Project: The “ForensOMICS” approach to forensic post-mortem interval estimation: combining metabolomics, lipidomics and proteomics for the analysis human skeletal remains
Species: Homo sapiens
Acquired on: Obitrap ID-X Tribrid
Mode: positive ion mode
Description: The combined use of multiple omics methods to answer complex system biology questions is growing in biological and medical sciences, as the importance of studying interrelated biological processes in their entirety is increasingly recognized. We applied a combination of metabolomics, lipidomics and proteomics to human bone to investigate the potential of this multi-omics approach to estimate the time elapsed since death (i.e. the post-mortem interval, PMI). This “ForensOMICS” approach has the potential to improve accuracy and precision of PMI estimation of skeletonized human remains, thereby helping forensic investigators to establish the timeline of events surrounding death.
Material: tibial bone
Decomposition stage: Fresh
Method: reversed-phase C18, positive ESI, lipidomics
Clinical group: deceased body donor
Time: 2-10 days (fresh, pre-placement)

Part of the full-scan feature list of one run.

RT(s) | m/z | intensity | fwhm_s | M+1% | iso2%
189 | 629.4724 | 6.3e5 | 10 | - | -
189 | 523.3622 | 6.0e5 | 5 | - | -
190 | 518.4068 | 1.1e6 | 7 | - | -
192 | 544.4226 | 2.3e6 | 8 | 34 | -
192 | 452.5210 | 2.0e6 | 6 | 41 | -
192 | 572.4545 | 1.8e6 | 8 | 25 | -
192 | 656.5331 | 1.6e6 | 5 | 26 | -
192 | 544.4590 | 1.1e6 | 6 | 40 | -
192 | 854.6359 | 1.0e6 | 9 | - | -
192 | 549.3779 | 7.4e5 | 9 | 32 | -
192 | 887.6120 | 7.2e5 | 8 | - | -
192 | 672.4930 | 7.2e5 | 13 | - | -
192 | 728.5322 | 7.1e5 | 11 | - | -
192 | 523.0024 | 7.1e5 | 3 | - | -
192 | 866.6006 | 6.8e5 | 3 | - | -
192 | 521.3835 | 6.2e5 | 8 | - | -
192 | 754.5481 | 5.9e5 | 10 | - | -
194 | 572.4336 | 2.7e6 | 7 | - | -
194 | 572.9353 | 8.1e5 | 9 | - | -
196 | 612.5064 | 1.3e6 | 3 | 35 | -
196 | 993.7488 | 1.2e6 | 2 | - | -
196 | 843.5882 | 1.2e6 | 5 | - | -
196 | 732.5488 | 1.1e6 | 9 | - | -
196 | 1052.7668 | 1.1e6 | 2 | - | -
196 | 1008.7404 | 1.1e6 | 20 | - | -
196 | 516.4277 | 9.2e5 | 9 | 27 | -
196 | 1085.7548 | 9.2e5 | 3 | 32 | -
196 | 858.6033 | 9.1e5 | 3 | - | -
196 | 1140.8215 | 8.5e5 | 3 | - | -
196 | 772.6166 | 8.5e5 | 2 | - | -
196 | 682.5279 | 7.9e5 | 11 | - | -
196 | 1096.7946 | 7.6e5 | 8 | 85 | -
196 | 1129.7813 | 7.5e5 | 3 | 66 | -
196 | 882.6675 | 7.0e5 | 9 | 53 | -
196 | 859.5942 | 6.9e5 | 2 | - | -
196 | 1184.8467 | 6.8e5 | 3 | - | -
196 | 683.5306 | 6.2e5 | 5 | - | -
196 | 840.6567 | 5.8e5 | 7 | 49 | -
196 | 585.4447 | 5.6e5 | 7 | - | -
196 | 668.5480 | 8.5e5 | 5 | 39 | -
